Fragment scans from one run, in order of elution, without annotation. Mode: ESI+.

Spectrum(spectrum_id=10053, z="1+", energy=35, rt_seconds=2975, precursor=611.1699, mz_values=[449.225, 398.260, 448.183, 397.233, 578.189, 450.315, 399.291, 437.224, 195.093, 366.192, 369.198, 579.293, 196.205, 436.232], intensity_values=[100, 82, 40, 39, 29, 17, 15, 12, 12, 12, 10, 7, 6, 6])

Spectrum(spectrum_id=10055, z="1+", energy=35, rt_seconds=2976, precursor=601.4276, mz_values=[583.385, 509.338, 221.138, 491.324, 582.728, 393.412, 565.511, 508.287, 442.365, 203.223, 375.257, 301.301, 209.257, 564.571], intensity_values=[100, 39, 35, 27, 18, 15, 14, 10, 7, 7, 6, 6, 6, 6])

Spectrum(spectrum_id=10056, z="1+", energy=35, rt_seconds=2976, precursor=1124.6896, mz_values=[1066.641, 1065.608, 1106.629, 1105.678, 995.620, 1067.702, 994.585, 1096.661, 1038.723, 1037.774, 1095.629, 864.567, 863.471, 1062.735], intensity_values=[100, 71, 26, 18, 7, 7, 7, 4, 4, 3, 3, 2, 2, 2])

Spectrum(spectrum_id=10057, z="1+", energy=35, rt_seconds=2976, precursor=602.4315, mz_values=[583.362, 584.392, 509.295, 221.061, 491.270, 393.287, 565.375, 510.398, 301.229, 287.245, 492.440, 375.315, 222.157, 566.392], intensity_values=[100, 56, 39, 31, 26, 19, 12, 11, 11, 10, 9, 8, 7, 7])

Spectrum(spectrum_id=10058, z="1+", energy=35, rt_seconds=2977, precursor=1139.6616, mz_values=[1081.598, 1121.612, 1082.693, 1010.526, 1053.632, 1111.639, 1122.691], intensity_values=[100, 39, 8, 4, 3, 3, 3])

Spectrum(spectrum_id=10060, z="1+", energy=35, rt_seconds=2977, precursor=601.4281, mz_values=[583.395, 509.461, 221.211, 491.333, 582.693, 393.318, 565.430, 508.542, 301.195, 375.321, 442.304, 203.250, 287.324, 377.298], intensity_values=[100, 34, 32, 30, 19, 15, 12, 9, 7, 6, 5, 5, 5, 5])

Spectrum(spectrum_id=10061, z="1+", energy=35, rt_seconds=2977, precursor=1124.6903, mz_values=[1066.636, 1065.639, 1106.630, 1105.626, 995.632, 1067.721, 994.707, 1096.608, 1038.587, 1037.662, 1095.605], intensity_values=[100, 58, 25, 13, 7, 6, 6, 3, 3, 3, 2])

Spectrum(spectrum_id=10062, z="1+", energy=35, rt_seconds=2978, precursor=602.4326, mz_values=[583.385, 584.443, 509.294, 221.179, 491.302, 393.190, 565.381, 510.409, 301.197, 492.417, 287.304, 207.193, 375.216, 222.238], intensity_values=[100, 42, 34, 33, 22, 20, 17, 12, 9, 8, 8, 7, 7, 7])

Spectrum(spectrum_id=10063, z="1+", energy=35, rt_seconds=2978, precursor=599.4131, mz_values=[581.352, 221.165, 507.272, 391.343, 299.209, 427.307, 563.429, 419.317, 431.333, 247.228, 377.382, 209.256, 365.267, 233.242], intensity_values=[100, 96, 60, 35, 25, 24, 18, 15, 15, 14, 14, 13, 12, 11])

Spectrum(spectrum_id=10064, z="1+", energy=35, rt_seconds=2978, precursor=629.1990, mz_values=[610.414, 597.160, 611.439, 598.178, 415.327, 592.392, 356.109, 593.675, 445.865, 570.999, 584.861, 372.083, 495.279, 506.177], intensity_values=[100, 73, 48, 32, 30, 24, 24, 19, 19, 16, 16, 16, 15, 13])

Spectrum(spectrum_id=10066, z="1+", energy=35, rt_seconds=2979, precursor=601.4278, mz_values=[583.358, 509.356, 221.194, 491.430, 393.340, 565.474, 582.338, 301.244, 508.479, 209.204, 287.282, 247.131, 203.219, 375.266], intensity_values=[100, 35, 33, 24, 19, 11, 10, 9, 8, 8, 6, 6, 5, 5])

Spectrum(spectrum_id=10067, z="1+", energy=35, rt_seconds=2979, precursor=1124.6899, mz_values=[1066.667, 1065.740, 1106.657, 995.564, 1067.711, 1105.638, 1038.766, 1096.715, 994.573, 1107.778, 1062.626], intensity_values=[100, 40, 28, 9, 8, 8, 5, 5, 3, 3, 2])

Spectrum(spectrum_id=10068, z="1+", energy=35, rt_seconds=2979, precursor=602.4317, mz_values=[583.351, 584.444, 509.321, 221.152, 491.362, 393.299, 565.405, 301.218, 510.344, 492.389, 209.231, 287.247, 207.110, 203.220], intensity_values=[100, 40, 39, 31, 24, 19, 13, 11, 10, 8, 6, 5, 5, 5])

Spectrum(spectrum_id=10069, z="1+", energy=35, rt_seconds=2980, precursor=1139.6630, mz_values=[1081.589, 1121.579, 1082.598, 1010.513, 1122.632, 1053.523, 1111.621], intensity_values=[100, 39, 7, 4, 3, 2, 2])

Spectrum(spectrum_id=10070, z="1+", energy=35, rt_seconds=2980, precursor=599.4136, mz_values=[221.138, 581.564, 507.372, 391.332, 563.506, 580.930, 247.148, 377.248, 209.205, 427.291, 299.302, 233.263, 203.231, 431.312], intensity_values=[100, 74, 53, 33, 22, 19, 18, 17, 17, 17, 15, 15, 15, 14])

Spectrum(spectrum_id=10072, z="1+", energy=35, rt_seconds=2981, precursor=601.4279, mz_values=[583.490, 509.342, 221.095, 491.310, 582.635, 393.270, 565.572, 301.260, 287.195, 209.133, 421.395, 299.149, 375.330, 425.382], intensity_values=[100, 51, 36, 33, 19, 17, 14, 12, 9, 7, 6, 6, 6, 6])

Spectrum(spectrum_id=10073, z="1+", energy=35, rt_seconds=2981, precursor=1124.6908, mz_values=[1066.619, 1065.668, 1106.659, 995.615, 1105.663, 1067.676, 1096.637, 1038.709, 994.669], intensity_values=[100, 33, 27, 7, 7, 7, 3, 3, 3])

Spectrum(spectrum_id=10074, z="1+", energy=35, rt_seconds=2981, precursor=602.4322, mz_values=[583.392, 584.378, 509.301, 221.142, 491.323, 393.263, 565.412, 301.210, 510.363, 492.448, 209.227, 247.113, 203.221, 207.183], intensity_values=[100, 46, 41, 33, 25, 22, 18, 11, 9, 8, 7, 7, 6, 6])

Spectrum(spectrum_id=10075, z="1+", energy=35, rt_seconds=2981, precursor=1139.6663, mz_values=[1081.571, 1121.599, 1082.676, 1010.486, 1122.602, 1111.523, 1053.574], intensity_values=[100, 37, 9, 4, 4, 3, 3])

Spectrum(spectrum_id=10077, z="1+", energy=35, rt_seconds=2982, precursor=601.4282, mz_values=[583.384, 509.408, 221.116, 491.480, 393.308, 565.455, 582.335, 508.523, 301.303, 442.392, 367.196, 222.187, 203.261, 377.337], intensity_values=[100, 38, 36, 22, 15, 11, 8, 7, 7, 5, 5, 5, 5, 5])

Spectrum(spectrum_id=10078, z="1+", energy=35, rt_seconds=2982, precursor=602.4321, mz_values=[583.336, 584.304, 509.344, 221.192, 491.372, 393.286, 565.398, 510.408, 301.263, 492.432, 375.324, 287.281, 566.400, 222.178], intensity_values=[100, 40, 31, 30, 21, 18, 15, 12, 10, 8, 8, 7, 6, 6])

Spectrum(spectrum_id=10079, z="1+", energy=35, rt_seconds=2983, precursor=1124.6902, mz_values=[1066.693, 1065.880, 1106.696, 1105.845, 1067.736, 995.631, 1096.711, 1038.612, 994.663, 864.537, 1107.642], intensity_values=[100, 42, 22, 10, 8, 7, 5, 5, 3, 3, 2])

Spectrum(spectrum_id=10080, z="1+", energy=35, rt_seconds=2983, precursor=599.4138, mz_values=[221.091, 581.275, 507.262, 391.294, 427.318, 563.517, 377.186, 365.356, 209.193, 419.302, 203.138, 441.298, 431.287, 299.145], intensity_values=[100, 91, 70, 35, 25, 24, 21, 19, 17, 16, 16, 16, 15, 14])

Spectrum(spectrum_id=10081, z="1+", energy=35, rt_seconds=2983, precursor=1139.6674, mz_values=[1081.592, 1121.631, 1082.610, 1122.717, 1010.460, 1053.699, 1111.581], intensity_values=[100, 37, 8, 4, 4, 3, 3])

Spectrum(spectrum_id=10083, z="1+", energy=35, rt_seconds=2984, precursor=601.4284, mz_values=[583.243, 509.509, 221.112, 491.337, 508.853, 565.471, 393.299, 247.233, 301.321, 203.145, 375.284, 299.246, 421.272, 377.218], intensity_values=[100, 25, 25, 23, 14, 11, 11, 6, 6, 5, 5, 5, 4, 4])

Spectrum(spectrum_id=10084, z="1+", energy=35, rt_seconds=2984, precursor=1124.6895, mz_values=[1066.694, 1065.857, 1106.721, 995.587, 1105.854, 1067.645, 1038.641, 1096.659, 994.632, 899.610], intensity_values=[100, 49, 26, 9, 8, 5, 5, 4, 4, 2])

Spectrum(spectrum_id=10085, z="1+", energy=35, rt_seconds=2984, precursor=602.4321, mz_values=[583.360, 584.383, 509.337, 221.122, 491.316, 393.242, 565.358, 510.372, 492.404, 209.214, 421.407, 301.233, 394.317, 287.254], intensity_values=[100, 44, 36, 28, 25, 18, 14, 12, 8, 7, 7, 6, 6, 6])

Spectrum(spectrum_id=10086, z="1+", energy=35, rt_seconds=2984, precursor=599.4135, mz_values=[221.094, 581.391, 507.493, 391.263, 427.387, 377.285, 299.226, 563.399, 247.097, 365.344, 541.395, 431.341, 203.242, 211.227], intensity_values=[100, 75, 37, 29, 25, 19, 19, 18, 17, 16, 15, 14, 14, 13])

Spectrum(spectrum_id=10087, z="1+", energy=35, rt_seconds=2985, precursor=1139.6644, mz_values=[1081.615, 1121.587, 1082.692, 1010.506, 1053.541, 1122.585, 1111.537], intensity_values=[100, 37, 7, 5, 4, 3, 2])

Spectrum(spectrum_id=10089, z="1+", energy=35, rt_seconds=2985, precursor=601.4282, mz_values=[583.406, 491.365, 221.106, 509.540, 508.902, 565.268, 582.739, 393.391, 301.234, 287.306, 442.283, 375.343, 207.172, 391.261], intensity_values=[100, 39, 29, 26, 19, 15, 14, 13, 9, 8, 8, 8, 6, 6])

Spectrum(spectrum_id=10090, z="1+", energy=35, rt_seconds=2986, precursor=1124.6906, mz_values=[1066.636, 1065.673, 1106.697, 995.665, 1067.715, 1105.881, 1038.686, 1096.663, 994.748, 864.497], intensity_values=[100, 25, 24, 8, 7, 7, 4, 3, 3, 2])

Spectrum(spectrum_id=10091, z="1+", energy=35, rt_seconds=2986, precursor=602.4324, mz_values=[583.356, 584.361, 221.117, 509.340, 491.338, 393.207, 565.373, 510.431, 301.294, 492.450, 375.302, 222.199, 287.261, 207.177], intensity_values=[100, 46, 36, 35, 19, 18, 14, 14, 11, 9, 8, 6, 6, 5])

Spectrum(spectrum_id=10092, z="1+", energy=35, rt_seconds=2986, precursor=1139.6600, mz_values=[1081.583, 1121.576, 1082.566, 1010.522, 1053.635, 1111.562, 1122.611], intensity_values=[100, 37, 8, 4, 3, 3, 3])

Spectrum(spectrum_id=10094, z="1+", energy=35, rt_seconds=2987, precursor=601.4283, mz_values=[583.343, 509.349, 221.071, 491.329, 393.398, 565.431, 508.561, 301.174, 442.302, 287.255, 209.153, 300.374, 207.009, 392.398], intensity_values=[100, 34, 31, 25, 13, 12, 11, 7, 7, 7, 7, 7, 5, 5])

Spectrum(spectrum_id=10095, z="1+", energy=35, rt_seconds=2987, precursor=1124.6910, mz_values=[1066.674, 1065.825, 1106.643, 1105.623, 995.604, 1067.567, 1038.766, 994.577, 1096.734, 1095.745], intensity_values=[100, 63, 29, 11, 8, 8, 4, 4, 4, 2])

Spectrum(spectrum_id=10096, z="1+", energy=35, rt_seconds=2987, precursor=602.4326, mz_values=[583.382, 584.456, 509.297, 221.070, 491.337, 510.408, 393.356, 565.338, 375.437, 301.291, 287.275, 566.352, 492.390, 247.270], intensity_values=[100, 53, 37, 34, 23, 21, 19, 18, 10, 9, 9, 9, 8, 7])

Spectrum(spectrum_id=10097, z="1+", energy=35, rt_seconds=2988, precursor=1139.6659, mz_values=[1081.613, 1121.636, 1082.620, 1010.532, 1122.632, 1053.630, 1111.597], intensity_values=[100, 43, 9, 4, 4, 3, 2])

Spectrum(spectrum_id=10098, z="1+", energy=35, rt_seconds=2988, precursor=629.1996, mz_values=[610.492, 611.430, 597.136, 593.290, 223.159, 427.759, 571.537, 591.539, 583.289, 428.900, 619.855, 370.905, 592.414, 553.471], intensity_values=[100, 80, 29, 25, 25, 23, 22, 20, 19, 18, 17, 17, 15, 13])

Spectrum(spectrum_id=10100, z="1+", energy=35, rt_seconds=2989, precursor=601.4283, mz_values=[583.350, 221.092, 509.488, 491.334, 393.378, 565.423, 301.233, 582.353, 247.206, 508.555, 207.249, 203.128, 299.217, 287.327], intensity_values=[100, 36, 32, 27, 12, 11, 10, 9, 9, 8, 7, 7, 6, 6])

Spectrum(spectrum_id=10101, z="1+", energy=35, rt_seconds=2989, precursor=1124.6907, mz_values=[1066.676, 1065.831, 1106.647, 995.602, 1067.636, 1105.567, 1038.613, 1096.679, 994.588, 864.423, 1095.732, 1062.680], intensity_values=[100, 57, 29, 10, 8, 7, 5, 5, 4, 3, 2, 2])

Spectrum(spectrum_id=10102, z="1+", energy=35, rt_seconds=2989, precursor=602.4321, mz_values=[583.345, 584.352, 221.140, 509.331, 491.396, 510.369, 393.294, 565.383, 492.506, 394.243, 301.246, 375.304, 287.302, 421.366], intensity_values=[100, 47, 35, 34, 20, 15, 15, 11, 9, 8, 8, 7, 7, 7])

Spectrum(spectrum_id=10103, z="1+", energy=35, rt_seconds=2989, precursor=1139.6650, mz_values=[1081.575, 1121.593, 1082.693, 1010.684, 1122.589, 1053.638, 1111.717], intensity_values=[100, 40, 9, 4, 3, 3, 2])

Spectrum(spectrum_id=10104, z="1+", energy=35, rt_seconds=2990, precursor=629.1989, mz_values=[610.432, 611.397, 597.244, 593.491, 372.050, 592.442, 371.132, 488.411, 266.935, 572.643, 605.299, 514.892, 376.005, 222.980], intensity_values=[100, 73, 70, 45, 44, 32, 31, 30, 25, 22, 21, 19, 19, 18])

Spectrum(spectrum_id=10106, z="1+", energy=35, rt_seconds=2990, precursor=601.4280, mz_values=[583.308, 509.390, 491.364, 221.122, 565.440, 393.343, 301.218, 508.243, 203.195, 222.154, 287.310, 247.249, 399.338, 209.218], intensity_values=[100, 34, 26, 26, 12, 12, 10, 7, 6, 6, 5, 5, 4, 4])

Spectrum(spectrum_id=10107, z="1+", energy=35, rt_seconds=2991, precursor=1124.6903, mz_values=[1066.678, 1065.827, 1106.675, 1105.760, 995.628, 1067.590, 1038.645, 1096.671, 994.611, 863.482], intensity_values=[100, 59, 27, 11, 7, 6, 5, 5, 3, 2])

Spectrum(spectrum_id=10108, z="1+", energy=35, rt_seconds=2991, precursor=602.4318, mz_values=[583.364, 584.362, 221.101, 509.327, 491.321, 393.261, 510.391, 565.385, 301.291, 492.439, 207.228, 203.141, 375.252, 209.144], intensity_values=[100, 47, 37, 36, 19, 17, 14, 12, 10, 9, 7, 6, 6, 6])

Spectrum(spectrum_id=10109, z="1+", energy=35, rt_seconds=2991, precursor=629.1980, mz_values=[610.583, 611.520, 593.216, 597.215, 569.166, 557.130, 596.290, 267.130, 427.508, 362.788, 586.701, 463.255, 347.123, 474.244], intensity_values=[100, 84, 48, 28, 18, 18, 17, 15, 14, 14, 13, 13, 13, 11])

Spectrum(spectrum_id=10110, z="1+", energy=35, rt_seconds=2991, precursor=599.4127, mz_values=[221.158, 581.411, 507.400, 391.363, 427.354, 299.286, 563.299, 419.284, 377.362, 431.285, 209.177, 365.276, 580.666, 203.095], intensity_values=[100, 90, 56, 41, 21, 21, 21, 17, 17, 15, 15, 14, 13, 12])

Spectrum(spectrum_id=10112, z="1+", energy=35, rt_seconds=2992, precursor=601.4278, mz_values=[583.493, 221.059, 509.419, 491.289, 582.513, 393.285, 565.578, 375.205, 442.334, 301.190, 377.327, 209.161, 222.187, 286.309], intensity_values=[100, 41, 36, 32, 21, 15, 13, 9, 9, 9, 7, 7, 7, 6])

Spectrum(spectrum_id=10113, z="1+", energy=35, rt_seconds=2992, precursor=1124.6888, mz_values=[1066.648, 1065.735, 1106.705, 1105.870, 1067.704, 995.691, 1038.622, 1096.568, 1107.664, 994.658], intensity_values=[100, 44, 25, 11, 8, 8, 5, 3, 3, 3])

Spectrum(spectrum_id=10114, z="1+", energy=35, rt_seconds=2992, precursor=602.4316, mz_values=[583.355, 509.352, 584.434, 221.137, 491.385, 565.357, 393.346, 287.348, 301.239, 510.461, 209.192, 421.437, 203.150, 492.507], intensity_values=[100, 37, 33, 31, 18, 15, 12, 9, 9, 8, 7, 7, 7, 6])

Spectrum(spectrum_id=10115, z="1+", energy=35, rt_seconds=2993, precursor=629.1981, mz_values=[611.375, 610.532, 597.486, 593.504, 596.445, 592.521, 577.110, 613.392, 446.149, 356.249, 371.197, 591.372, 518.506, 543.442], intensity_values=[100, 90, 43, 40, 36, 30, 29, 27, 26, 22, 22, 21, 21, 21])

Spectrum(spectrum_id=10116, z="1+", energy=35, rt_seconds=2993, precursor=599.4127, mz_values=[221.197, 581.340, 507.407, 391.355, 427.302, 365.348, 247.197, 377.260, 563.485, 203.191, 299.266, 541.371, 287.158, 525.350], intensity_values=[100, 84, 51, 37, 32, 21, 21, 21, 20, 19, 18, 18, 17, 16])

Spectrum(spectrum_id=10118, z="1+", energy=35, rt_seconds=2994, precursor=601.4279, mz_values=[583.416, 509.383, 221.210, 491.470, 582.562, 393.358, 565.472, 301.336, 508.580, 375.301, 247.109, 442.394, 203.183, 209.135], intensity_values=[100, 50, 38, 31, 19, 17, 15, 11, 11, 10, 8, 7, 7, 7])

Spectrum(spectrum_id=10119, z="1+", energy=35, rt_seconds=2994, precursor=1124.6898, mz_values=[1066.622, 1065.611, 1106.626, 1105.626, 995.641, 1067.636, 1038.674, 994.626, 1096.604, 1037.680, 863.551, 1095.626, 864.575], intensity_values=[100, 59, 25, 13, 8, 7, 5, 4, 3, 3, 2, 2, 2])

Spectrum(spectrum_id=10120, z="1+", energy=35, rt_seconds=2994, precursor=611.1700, mz_values=[449.215, 398.199, 397.215, 448.178, 578.219, 399.212, 450.206, 195.080, 437.158, 366.276, 369.160, 436.231, 368.061, 593.386], intensity_values=[100, 95, 42, 41, 33, 14, 14, 14, 14, 12, 8, 8, 5, 5])

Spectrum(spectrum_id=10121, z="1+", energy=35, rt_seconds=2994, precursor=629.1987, mz_values=[611.327, 610.468, 593.353, 372.149, 596.842, 415.720, 354.973, 488.259, 597.678, 446.128, 592.546, 418.405, 551.373, 416.467], intensity_values=[100, 82, 55, 30, 28, 27, 25, 21, 21, 20, 19, 18, 18, 16])

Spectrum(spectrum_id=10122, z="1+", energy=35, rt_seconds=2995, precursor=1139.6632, mz_values=[1081.616, 1121.635, 1082.694, 1010.578, 1122.621, 1111.573, 1053.683], intensity_values=[100, 37, 8, 4, 3, 3, 3])

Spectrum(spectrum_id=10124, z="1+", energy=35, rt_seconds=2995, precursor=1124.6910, mz_values=[1066.643, 1065.770, 1106.646, 995.604, 1067.647, 1105.615, 1038.676, 1096.456, 994.663], intensity_values=[100, 40, 27, 8, 7, 6, 5, 4, 3])

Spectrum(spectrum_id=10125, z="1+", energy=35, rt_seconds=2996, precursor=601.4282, mz_values=[583.364, 509.435, 491.283, 582.502, 565.524, 393.359, 508.419, 203.153, 301.222, 207.195, 287.356, 247.253, 181.071, 367.328], intensity_values=[100, 39, 29, 17, 13, 12, 9, 9, 8, 8, 6, 6, 6, 5])

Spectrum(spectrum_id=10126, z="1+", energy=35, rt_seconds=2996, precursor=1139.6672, mz_values=[1081.612, 1121.579, 1082.537, 1010.570, 1122.651, 1053.582, 1111.658], intensity_values=[100, 40, 10, 4, 4, 3, 3])

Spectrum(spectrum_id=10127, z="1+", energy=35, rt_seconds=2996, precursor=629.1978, mz_values=[611.379, 610.494, 597.127, 371.053, 593.431, 416.456, 446.147, 355.052, 591.122, 512.173, 404.449, 415.231, 315.778, 467.012], intensity_values=[100, 95, 63, 37, 28, 21, 18, 16, 15, 14, 14, 14, 14, 13])

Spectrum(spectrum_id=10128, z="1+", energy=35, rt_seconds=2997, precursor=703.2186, mz_values=[685.282, 428.998, 444.884, 445.920, 430.009, 612.953, 667.564, 666.562, 371.961, 370.947, 684.320, 341.105, 354.991, 281.070], intensity_values=[100, 93, 82, 79, 74, 68, 68, 66, 49, 46, 35, 33, 33, 29])

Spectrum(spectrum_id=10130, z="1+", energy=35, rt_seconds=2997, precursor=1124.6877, mz_values=[1066.632, 1065.596, 1106.653, 1105.634, 1067.590, 995.621, 994.591, 1096.689, 1038.677], intensity_values=[100, 55, 26, 12, 6, 6, 4, 4, 4])

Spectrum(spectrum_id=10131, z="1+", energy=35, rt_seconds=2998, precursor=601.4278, mz_values=[583.446, 509.299, 221.099, 491.366, 582.652, 393.448, 301.279, 564.852, 286.197, 375.373, 222.219, 565.562, 508.581, 247.244], intensity_values=[100, 45, 40, 38, 36, 19, 12, 11, 10, 9, 9, 9, 9, 8])

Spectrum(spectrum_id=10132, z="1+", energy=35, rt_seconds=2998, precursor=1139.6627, mz_values=[1081.584, 1121.599, 1082.619, 1010.553, 1122.663, 1111.613, 1053.609], intensity_values=[100, 37, 9, 4, 4, 3, 3])

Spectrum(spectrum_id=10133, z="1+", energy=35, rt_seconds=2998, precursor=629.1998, mz_values=[610.748, 611.481, 593.389, 597.348, 372.046, 415.153, 609.673, 517.358, 582.575, 569.215, 500.826, 591.385, 400.021, 354.956], intensity_values=[100, 95, 48, 34, 34, 29, 26, 26, 24, 22, 21, 19, 18, 17])

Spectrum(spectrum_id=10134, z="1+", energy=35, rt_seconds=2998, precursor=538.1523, mz_values=[521.190, 520.451, 522.106, 519.401, 333.121, 283.100, 269.023, 281.816, 528.356, 481.400, 530.333, 350.031, 502.364, 501.546], intensity_values=[100, 61, 32, 24, 23, 23, 17, 16, 16, 15, 12, 11, 10, 10])

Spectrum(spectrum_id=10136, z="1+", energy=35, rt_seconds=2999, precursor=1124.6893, mz_values=[1066.628, 1065.662, 1106.684, 995.586, 1105.779, 1067.678, 1038.637, 994.614, 1096.674], intensity_values=[100, 31, 25, 7, 7, 6, 4, 3, 3])

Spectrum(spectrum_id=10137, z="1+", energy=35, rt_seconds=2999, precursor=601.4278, mz_values=[583.354, 509.440, 582.449, 221.154, 491.402, 393.380, 301.247, 565.419, 508.482, 222.248, 209.234, 299.219, 287.285, 247.232], intensity_values=[100, 38, 28, 28, 20, 14, 12, 12, 10, 7, 7, 7, 6, 6])

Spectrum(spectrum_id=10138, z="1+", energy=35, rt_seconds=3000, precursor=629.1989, mz_values=[597.395, 610.428, 611.415, 600.271, 371.901, 612.584, 222.907, 591.197, 596.367, 415.351, 593.541, 354.870, 583.362, 592.779], intensity_values=[100, 82, 47, 38, 35, 34, 32, 31, 29, 29, 25, 25, 22, 22])

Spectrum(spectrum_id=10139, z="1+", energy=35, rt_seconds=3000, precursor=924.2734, mz_values=[429.054, 355.132, 888.355, 371.083, 341.127, 905.427, 445.061, 906.318, 267.134, 829.488, 758.472, 325.165, 746.383, 281.057], intensity_values=[100, 40, 30, 22, 21, 19, 19, 17, 13, 13, 9, 9, 9, 8])

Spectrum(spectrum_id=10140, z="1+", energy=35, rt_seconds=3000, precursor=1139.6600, mz_values=[1081.629, 1121.562, 1080.997, 1082.690, 1010.505, 1122.639, 1053.564, 1111.785], intensity_values=[100, 43, 8, 8, 5, 3, 3, 3])

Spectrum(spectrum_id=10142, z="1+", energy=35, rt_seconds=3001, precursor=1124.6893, mz_values=[1066.616, 1065.639, 1106.651, 1105.695, 994.633, 995.625, 1067.683, 1096.729, 1037.774, 1038.648, 1095.646, 864.471, 1062.695, 863.459], intensity_values=[100, 73, 23, 19, 6, 6, 6, 4, 4, 3, 3, 2, 2, 2])

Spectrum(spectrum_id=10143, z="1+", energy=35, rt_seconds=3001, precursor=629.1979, mz_values=[611.245, 610.440, 597.177, 593.574, 207.043, 474.472, 415.345, 426.292, 516.123, 568.552, 591.375, 224.033, 445.871, 455.492], intensity_values=[100, 92, 48, 36, 18, 16, 16, 15, 13, 13, 13, 12, 11, 11])

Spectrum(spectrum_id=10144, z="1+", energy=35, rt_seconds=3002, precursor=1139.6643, mz_values=[1081.594, 1121.574, 1082.555, 1010.591, 1111.614, 1122.706, 1053.700], intensity_values=[100, 40, 9, 4, 3, 3, 3])

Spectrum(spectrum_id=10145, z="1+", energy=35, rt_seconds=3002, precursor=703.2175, mz_values=[428.905, 446.004, 667.575, 444.990, 430.039, 612.996, 685.291, 372.104, 355.228, 666.658, 371.088, 341.108, 356.230, 281.098], intensity_values=[100, 95, 89, 81, 77, 77, 67, 48, 48, 44, 40, 34, 33, 32])

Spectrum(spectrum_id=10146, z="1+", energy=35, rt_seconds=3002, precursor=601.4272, mz_values=[583.403, 582.383, 509.321, 221.169, 491.362, 393.364, 565.519, 222.242, 392.313, 584.379, 442.336, 508.330, 415.358, 301.273], intensity_values=[100, 35, 29, 26, 19, 11, 10, 8, 7, 6, 6, 6, 6, 5])

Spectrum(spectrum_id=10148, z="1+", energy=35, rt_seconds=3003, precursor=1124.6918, mz_values=[1066.641, 1065.768, 1106.674, 995.581, 1105.667, 1067.651, 994.569, 1038.632, 1096.691, 864.534], intensity_values=[100, 48, 26, 9, 9, 7, 4, 3, 3, 3])

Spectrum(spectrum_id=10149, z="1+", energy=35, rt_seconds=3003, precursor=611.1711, mz_values=[398.289, 449.276, 448.255, 397.255, 578.331, 450.251, 366.241, 437.176, 399.269, 195.060, 369.247, 579.307, 365.190, 236.073], intensity_values=[100, 99, 43, 42, 30, 17, 16, 15, 14, 10, 10, 8, 7, 7])

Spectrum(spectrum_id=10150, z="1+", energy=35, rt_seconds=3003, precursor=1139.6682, mz_values=[1081.587, 1121.632, 1082.718, 1010.599, 1053.669, 1111.633, 1122.768], intensity_values=[100, 38, 10, 4, 3, 3, 3])

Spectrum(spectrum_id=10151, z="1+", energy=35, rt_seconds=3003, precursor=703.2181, mz_values=[685.237, 429.058, 430.011, 667.489, 612.997, 445.938, 444.895, 666.349, 371.938, 684.329, 371.040, 355.057, 341.189, 281.019], intensity_values=[100, 97, 84, 82, 77, 75, 72, 54, 49, 41, 37, 34, 31, 28])

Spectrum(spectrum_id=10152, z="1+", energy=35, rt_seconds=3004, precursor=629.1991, mz_values=[610.412, 611.412, 597.191, 415.281, 592.434, 371.360, 593.383, 591.342, 463.939, 367.249, 598.222, 416.151, 514.235, 612.448], intensity_values=[100, 89, 45, 37, 28, 27, 23, 20, 18, 18, 16, 15, 12, 12])

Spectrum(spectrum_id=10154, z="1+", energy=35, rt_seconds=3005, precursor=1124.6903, mz_values=[1066.659, 1065.781, 1106.694, 995.629, 1067.710, 1105.805, 1096.643, 994.437, 1038.856, 1107.764], intensity_values=[100, 29, 26, 7, 6, 5, 4, 3, 3, 2])

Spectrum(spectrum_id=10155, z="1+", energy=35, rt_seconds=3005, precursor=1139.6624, mz_values=[1081.622, 1121.579, 1082.693, 1122.623, 1053.567, 1010.518, 1111.699], intensity_values=[100, 38, 10, 6, 4, 4, 3])

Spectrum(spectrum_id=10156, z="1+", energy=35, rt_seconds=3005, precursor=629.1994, mz_values=[611.339, 610.396, 593.272, 597.239, 592.399, 371.305, 415.295, 356.233, 437.095, 354.980, 315.018, 416.356, 514.543, 529.025], intensity_values=[100, 100, 74, 63, 57, 37, 29, 24, 22, 22, 19, 17, 16, 15])

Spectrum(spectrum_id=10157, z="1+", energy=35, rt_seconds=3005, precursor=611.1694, mz_values=[449.218, 398.221, 397.203, 448.200, 578.190, 450.296, 366.334, 195.194, 399.184, 437.152, 369.187, 365.317, 196.197, 436.237], intensity_values=[100, 98, 43, 43, 32, 17, 14, 13, 12, 12, 11, 7, 6, 6])

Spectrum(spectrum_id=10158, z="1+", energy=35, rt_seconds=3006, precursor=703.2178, mz_values=[428.962, 444.927, 685.332, 667.539, 612.908, 430.113, 666.554, 445.945, 370.940, 371.907, 281.192, 354.990, 341.055, 684.381], intensity_values=[100, 89, 83, 81, 81, 77, 63, 61, 54, 43, 41, 39, 39, 34])

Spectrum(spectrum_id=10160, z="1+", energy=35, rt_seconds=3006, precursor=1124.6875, mz_values=[1066.699, 1065.855, 1106.647, 1067.622, 995.718, 1105.666, 1038.713, 1096.624, 994.593, 864.538, 1107.743], intensity_values=[100, 45, 29, 9, 9, 6, 5, 4, 3, 3, 3])

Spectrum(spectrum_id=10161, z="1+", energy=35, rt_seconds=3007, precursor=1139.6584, mz_values=[1081.595, 1121.577, 1082.618, 1010.554, 1122.617, 1111.622, 1053.545], intensity_values=[100, 37, 7, 4, 4, 3, 3])

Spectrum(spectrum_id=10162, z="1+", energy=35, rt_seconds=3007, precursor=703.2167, mz_values=[428.921, 612.960, 444.990, 685.299, 430.037, 667.487, 666.493, 370.885, 446.023, 355.222, 372.019, 684.486, 341.032, 281.180], intensity_values=[100, 74, 67, 62, 58, 55, 53, 52, 45, 37, 31, 31, 24, 22])

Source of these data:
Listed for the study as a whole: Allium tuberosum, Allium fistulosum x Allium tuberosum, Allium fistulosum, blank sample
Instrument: LTQ-FT (Thermo Fisher Scientific)
Run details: tissue: leaf; organism: Allium fistulosum; cultivar: Nissatonegi
Title: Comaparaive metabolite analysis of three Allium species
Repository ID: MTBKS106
